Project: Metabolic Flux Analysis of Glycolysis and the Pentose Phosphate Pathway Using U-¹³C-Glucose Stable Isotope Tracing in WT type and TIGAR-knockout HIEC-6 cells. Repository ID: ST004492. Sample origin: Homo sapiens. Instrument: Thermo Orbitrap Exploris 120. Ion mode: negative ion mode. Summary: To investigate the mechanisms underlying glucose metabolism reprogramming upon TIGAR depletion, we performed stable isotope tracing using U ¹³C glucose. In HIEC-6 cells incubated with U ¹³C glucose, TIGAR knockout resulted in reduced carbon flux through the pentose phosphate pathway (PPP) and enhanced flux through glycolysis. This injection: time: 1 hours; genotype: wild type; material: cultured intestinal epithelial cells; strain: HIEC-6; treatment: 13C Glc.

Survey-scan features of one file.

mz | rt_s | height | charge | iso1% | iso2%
114.9493 | 23 | 4.5e5 | - | - | -
183.0121 | 23 | 3.7e5 | - | - | -
748.5495 | 23 | 3.0e5 | - | - | -
422.3276 | 23 | 2.8e5 | - | - | -
697.3917 | 23 | 2.4e5 | - | - | -
461.2938 | 23 | 2.3e5 | - | - | -
158.0612 | 23 | 2.2e5 | - | - | -
356.2628 | 23 | 2.1e5 | - | - | -
381.1343 | 23 | 2.0e5 | - | - | -
628.4122 | 23 | 2.0e5 | - | - | -
776.5443 | 23 | 1.8e5 | - | - | -
155.0714 | 23 | 1.8e5 | - | - | -
606.8323 | 23 | 1.7e5 | - | - | -
790.5604 | 23 | 1.7e6 | - | - | -
158.9395 | 23 | 1.5e6 | - | - | -
770.5343 | 23 | 1.2e6 | 1 | 50 | -
844.6074 | 23 | 1.1e6 | 1 | 62 | 28
201.0710 | 23 | 9.8e5 | 1 | 18 | -
867.5950 | 23 | 6.9e5 | - | - | -
842.5919 | 23 | 5.8e5 | - | - | -
353.2098 | 23 | 5.1e5 | - | - | -
370.2785 | 23 | 5.1e5 | 1 | 28 | 23
393.1718 | 23 | 4.9e5 | - | - | -
239.2017 | 23 | 4.7e5 | - | - | -
762.5286 | 23 | 3.8e5 | - | - | -
161.9136 | 23 | 3.5e5 | - | - | -
251.2017 | 23 | 2.9e5 | - | - | -
396.1461 | 23 | 2.8e5 | - | - | -
353.2002 | 23 | 2.7e5 | - | - | -
830.5909 | 23 | 2.6e5 | 1 | 68 | -
792.5685 | 23 | 2.5e5 | - | - | -
764.5446 | 23 | 2.4e5 | 1 | 51 | -
321.2200 | 23 | 2.3e5 | - | - | -
397.0782 | 23 | 1.8e5 | - | - | -
645.3257 | 23 | 1.6e5 | - | - | -
323.1687 | 24 | 5.9e5 | 1 | 19 | -
193.0870 | 24 | 4.8e5 | - | - | -
73.0295 | 24 | 4.3e5 | - | - | -
277.1446 | 24 | 4.2e5 | - | - | -
768.5182 | 24 | 4.1e5 | 1 | 48 | -
